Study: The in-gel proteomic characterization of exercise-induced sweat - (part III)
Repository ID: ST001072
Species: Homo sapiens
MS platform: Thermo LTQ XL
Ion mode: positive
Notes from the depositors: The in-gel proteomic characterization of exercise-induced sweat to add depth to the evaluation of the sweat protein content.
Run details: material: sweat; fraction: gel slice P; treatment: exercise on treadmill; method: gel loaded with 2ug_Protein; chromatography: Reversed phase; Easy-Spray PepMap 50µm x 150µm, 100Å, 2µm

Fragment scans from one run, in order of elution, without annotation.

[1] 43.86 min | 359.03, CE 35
BIG PEAKS, > 30 % at m/z 341.06.
MID-SIZE PEAKS, 10–30 % at m/z 270.05	340.38	269.02	358.75.
SMALL PEAKS, ≤ 10 % at m/z 327.10	271.12	315.07	342.21	313.16	317.96	338.91	147.10	245.00	286.73	330.33	299.10	331.17	268.26	265.08	211.31	301.07	317.03	343.06	287.57	323.05	344.99	318.95	357.14	267.24.

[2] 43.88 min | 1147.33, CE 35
BIG PEAKS, > 30 % at m/z 1128.79	1114.65.
MID-SIZE PEAKS, 10–30 % at m/z 1113.96	1078.65	1124.80	1130.61	1098.37.
SMALL PEAKS, ≤ 10 % at m/z 1125.75	953.19	1129.67	1017.22	942.63	1131.30	1133.03	1126.45	1017.99	1109.29	1111.87	1058.86	929.58.

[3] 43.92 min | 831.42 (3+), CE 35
BIG PEAKS, > 30 % at m/z 999.30	963.79	1055.90	1112.40	890.25.
MID-SIZE PEAKS, 10–30 % at m/z 644.51	813.31	782.65	897.57	818.25	1205.78.
SMALL PEAKS, ≤ 10 % at m/z 516.28	895.24	1161.84	783.88	567.46	635.60	896.00	496.25	1047.29	714.43	871.40	882.00	911.78	701.52	774.89	883.06	990.36	1461.78	715.31	785.77	1064.91	914.03	804.61	771.67	383.23.

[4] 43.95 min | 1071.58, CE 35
BIG PEAKS, > 30 % at m/z 1049.85	1054.11	1047.60.
MID-SIZE PEAKS, 10–30 % at m/z 910.42	1041.26	1017.95	1039.20	1020.99	1056.20	890.98	926.18.

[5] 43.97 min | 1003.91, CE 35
BIG PEAKS, > 30 % at m/z 987.64	975.31	985.65	974.18	960.92	980.37.
MID-SIZE PEAKS, 10–30 % at m/z 971.77	984.34	958.95	970.72	973.07	977.67	929.74	969.13	988.58	979.49	982.84	937.46	773.71	961.56	976.64	926.44.

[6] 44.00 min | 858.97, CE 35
BIG PEAKS, > 30 % at m/z 817.66	815.48	839.82	840.70.
MID-SIZE PEAKS, 10–30 % at m/z 818.41	831.35	837.72	834.41	682.82	771.61	812.18	838.50	798.83	841.53	836.57	710.76	842.28.

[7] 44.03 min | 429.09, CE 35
BIG PEAKS, > 30 % at m/z 341.11.
SMALL PEAKS, ≤ 10 % at m/z 411.16	358.26	410.45	319.01	358.98	334.87.

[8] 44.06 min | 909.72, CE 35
BIG PEAKS, > 30 % at m/z 879.29	895.35	782.35	837.16	775.21.
MID-SIZE PEAKS, 10–30 % at m/z 881.33	769.25	892.56	897.14	891.53	703.95	876.74	894.14.

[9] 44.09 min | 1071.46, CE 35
BIG PEAKS, > 30 % at m/z 1049.66	1050.27	1055.32	1041.43.
MID-SIZE PEAKS, 10–30 % at m/z 1001.22	1021.72	1051.13	904.46	1053.92	1042.62	1039.68.

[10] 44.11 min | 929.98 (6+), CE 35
BIG PEAKS, > 30 % at m/z 907.05	758.58	1205.25	1200.93	903.61	961.03	1133.48	858.51	998.58	1144.65	1138.13	1110.63	1161.77	1037.54	911.61.
MID-SIZE PEAKS, 10–30 % at m/z 968.37	896.56	1296.75	943.40	882.25	918.28	899.95	964.15	1138.85	1196.42	915.13	1179.06	1183.69	1181.97	910.93	973.30	770.03	1220.47	759.68	853.81	1291.02.

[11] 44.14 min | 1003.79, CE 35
BIG PEAKS, > 30 % at m/z 987.80	975.28	961.14	971.85.
MID-SIZE PEAKS, 10–30 % at m/z 985.43	977.77	982.13	976.46	984.34	930.03	949.72.
SMALL PEAKS, ≤ 10 % at m/z 926.45	973.11	973.97	983.26	954.39	986.26	956.92	952.64	937.34.

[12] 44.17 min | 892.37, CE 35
BIG PEAKS, > 30 % at m/z 856.98	878.19	854.17	838.28	874.42	867.08	824.06	872.77	730.15	876.30	875.31.
MID-SIZE PEAKS, 10–30 % at m/z 855.12	849.43	835.58	807.92.

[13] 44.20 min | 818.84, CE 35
BIG PEAKS, > 30 % at m/z 769.57.
MID-SIZE PEAKS, 10–30 % at m/z 782.25	586.97	783.50.
SMALL PEAKS, ≤ 10 % at m/z 775.27	678.75	770.59	787.53	781.30	768.92	798.17	802.94	635.48	771.68	805.80.

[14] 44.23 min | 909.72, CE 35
BIG PEAKS, > 30 % at m/z 879.27	782.29	887.72	895.20	836.98	892.17.
MID-SIZE PEAKS, 10–30 % at m/z 775.31	843.15	891.09	834.75	858.03	878.33	893.10	849.89	829.14	820.39	833.68	837.85.

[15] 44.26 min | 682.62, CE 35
BIG PEAKS, > 30 % at m/z 586.98	602.62.
MID-SIZE PEAKS, 10–30 % at m/z 664.22	635.74	646.19	665.30	593.44	622.54.
SMALL PEAKS, ≤ 10 % at m/z 654.16	629.62	596.70	509.56	568.14	625.31	650.97.

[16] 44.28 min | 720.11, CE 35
BIG PEAKS, > 30 % at m/z 692.27	701.75	602.56	587.21	635.45	698.16	605.97	652.82	596.68	636.49	615.27	678.58	688.32.
MID-SIZE PEAKS, 10–30 % at m/z 660.28	693.05	689.19.

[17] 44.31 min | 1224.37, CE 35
BIG PEAKS, > 30 % at m/z 1199.65	1205.52	1017.45	1197.04	1065.23.
MID-SIZE PEAKS, 10–30 % at m/z 904.27	952.36	1018.83	1179.26	903.50	1186.56.

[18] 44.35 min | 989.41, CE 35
BIG PEAKS, > 30 % at m/z 961.08	975.66	901.60	961.70	974.99	973.05	964.60	971.87	957.67.
MID-SIZE PEAKS, 10–30 % at m/z 926.47	977.68	973.91	949.51	930.85	953.26	943.66	978.60	939.79	722.88.

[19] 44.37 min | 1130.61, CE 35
BIG PEAKS, > 30 % at m/z 1114.57	1098.30.
MID-SIZE PEAKS, 10–30 % at m/z 1017.91	1017.06	901.38	1037.64	1110.15	1085.96	1112.18	1078.72	984.27	1095.89	1116.85	978.79.

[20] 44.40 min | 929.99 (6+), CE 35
BIG PEAKS, > 30 % at m/z 1025.72	911.47	907.06	912.51	892.91	960.65	1144.20	903.34	1138.32	758.59	964.37	918.08	1182.16	915.43	908.98	853.90	1032.78	1296.48	1200.73	1110.83	910.54	1046.98	1220.41	1205.30	1023.30	880.13	1045.81.
MID-SIZE PEAKS, 10–30 % at m/z 759.59	998.73	1094.06	968.15	896.27	1161.95	965.27	850.17	1053.26.

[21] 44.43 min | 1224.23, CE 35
BIG PEAKS, > 30 % at m/z 1199.66	1064.97.
MID-SIZE PEAKS, 10–30 % at m/z 1089.79	1205.95	1169.60	1017.79	1191.82	1021.22	1197.13	1017.04	1176.91	1184.88	1205.09	952.92	1207.86.

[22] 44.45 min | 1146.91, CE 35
BIG PEAKS, > 30 % at m/z 1128.59	1114.45.
MID-SIZE PEAKS, 10–30 % at m/z 1017.33	1098.24	1126.15	1111.82.
SMALL PEAKS, ≤ 10 % at m/z 1018.14	1124.67	1113.28	1130.88	1109.84	1094.30	1078.84	1001.58	1081.37	1008.48.

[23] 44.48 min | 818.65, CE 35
BIG PEAKS, > 30 % at m/z 769.66.
MID-SIZE PEAKS, 10–30 % at m/z 783.51	587.01	782.30.
SMALL PEAKS, ≤ 10 % at m/z 775.44	767.44	572.47	678.54	771.80	602.57	805.99	704.05.

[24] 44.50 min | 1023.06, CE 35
BIG PEAKS, > 30 % at m/z 968.93.
MID-SIZE PEAKS, 10–30 % at m/z 782.53	1001.20	858.32	938.79	922.64	991.45	857.66	988.82	781.84.

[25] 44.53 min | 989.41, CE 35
BIG PEAKS, > 30 % at m/z 975.46	961.37	901.60.
MID-SIZE PEAKS, 10–30 % at m/z 949.57	957.93	974.45	971.47	964.49	962.50	953.77	973.12	942.50	926.68	943.54	959.01	868.81	950.27	692.44.

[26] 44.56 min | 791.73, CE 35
BIG PEAKS, > 30 % at m/z 735.89.
MID-SIZE PEAKS, 10–30 % at m/z 721.39	678.67	692.17	692.79	749.78.
SMALL PEAKS, ≤ 10 % at m/z 635.85	764.29	602.59	778.27	773.42	723.57	737.26	774.38	761.95	733.90.

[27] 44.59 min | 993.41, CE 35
BIG PEAKS, > 30 % at m/z 978.89	964.15	979.88	964.85	976.89.
MID-SIZE PEAKS, 10–30 % at m/z 974.64	971.01	949.53	981.13	977.79	962.38	901.48	944.57	969.34	942.66	970.29	947.40	966.29	940.11	929.07.

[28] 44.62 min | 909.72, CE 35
BIG PEAKS, > 30 % at m/z 879.49	895.36	782.39	837.14.
MID-SIZE PEAKS, 10–30 % at m/z 775.27	876.98	857.96	775.94	883.13.
SMALL PEAKS, ≤ 10 % at m/z 704.03	894.36	893.43	881.24.

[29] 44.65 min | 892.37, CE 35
BIG PEAKS, > 30 % at m/z 856.99	878.14	867.07	854.80	729.90.
MID-SIZE PEAKS, 10–30 % at m/z 872.63	838.08	824.08	874.42	838.82	875.20	876.94	873.53	840.14.

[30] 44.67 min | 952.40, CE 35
BIG PEAKS, > 30 % at m/z 934.36	933.56	914.10	910.33	937.89	931.80	852.06.
MID-SIZE PEAKS, 10–30 % at m/z 771.59	911.29	925.72	905.82	915.67	926.91	700.45	908.71	884.67	790.99	919.77	913.47.

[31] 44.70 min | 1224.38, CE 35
BIG PEAKS, > 30 % at m/z 1199.68.
MID-SIZE PEAKS, 10–30 % at m/z 1017.67	1205.56	1064.78	1060.70	1204.92	910.26	1089.79	1178.94	1191.55	1185.51	1142.39.

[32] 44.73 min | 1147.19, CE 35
BIG PEAKS, > 30 % at m/z 1128.86	1114.58.
MID-SIZE PEAKS, 10–30 % at m/z 1017.51	1126.25	1098.36	1113.69	1130.44.
SMALL PEAKS, ≤ 10 % at m/z 1112.23	1125.38	929.73	1127.22	1124.58	953.49	1131.41	1018.43	943.73.

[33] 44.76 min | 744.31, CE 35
BIG PEAKS, > 30 % at m/z 684.28	587.06.
MID-SIZE PEAKS, 10–30 % at m/z 696.57	678.86	635.71.
SMALL PEAKS, ≤ 10 % at m/z 646.25	709.41	572.35	602.70	656.81	721.67.

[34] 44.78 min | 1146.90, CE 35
BIG PEAKS, > 30 % at m/z 1128.77	1114.69.
MID-SIZE PEAKS, 10–30 % at m/z 1113.92	1098.44	1126.22	1125.00	1130.73	1109.41.
SMALL PEAKS, ≤ 10 % at m/z 1094.58	929.87	1017.06	1017.89	903.28	1131.48	1127.12.

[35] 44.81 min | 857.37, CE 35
BIG PEAKS, > 30 % at m/z 817.65	683.27	824.22	838.24.
MID-SIZE PEAKS, 10–30 % at m/z 831.34	815.46	839.04	808.13	834.69	678.91	817.00	825.83.
SMALL PEAKS, ≤ 10 % at m/z 771.46	821.39.

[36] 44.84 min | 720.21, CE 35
BIG PEAKS, > 30 % at m/z 701.37	702.32	586.98	654.07	598.91	668.21.
MID-SIZE PEAKS, 10–30 % at m/z 698.56	660.81	615.43	675.63	674.18	711.45	676.29	699.39	607.67	560.88	687.19	661.50	572.95	387.53	590.93	572.11	374.30	373.10	659.22	618.27	622.15	584.31	682.07.

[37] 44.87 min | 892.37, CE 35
BIG PEAKS, > 30 % at m/z 856.97	878.30.
MID-SIZE PEAKS, 10–30 % at m/z 866.97	854.49	872.68	730.35	838.27	824.20	875.26	877.59	840.51	876.25.
SMALL PEAKS, ≤ 10 % at m/z 874.45	808.07.

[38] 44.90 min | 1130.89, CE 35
BIG PEAKS, > 30 % at m/z 1114.82	1098.36	1114.21	1017.38.
MID-SIZE PEAKS, 10–30 % at m/z 1085.53	1110.55	978.83	1038.44	984.53	1037.61	1018.42	1116.95	980.83	1086.21	1109.46	1099.02	952.93.

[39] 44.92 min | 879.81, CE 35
BIG PEAKS, > 30 % at m/z 840.86	692.52.
MID-SIZE PEAKS, 10–30 % at m/z 856.71	854.50	838.54	783.00	837.65.
SMALL PEAKS, ≤ 10 % at m/z 867.21	723.40	836.84	823.94	721.43	782.06.

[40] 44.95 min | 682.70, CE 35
BIG PEAKS, > 30 % at m/z 664.62	672.16	587.55	582.67	635.98.
MID-SIZE PEAKS, 10–30 % at m/z 586.85	646.23	644.28	653.76	628.80	603.15	649.09	650.36	658.30	673.73	641.38	588.71	663.84	656.65	544.36	637.70.
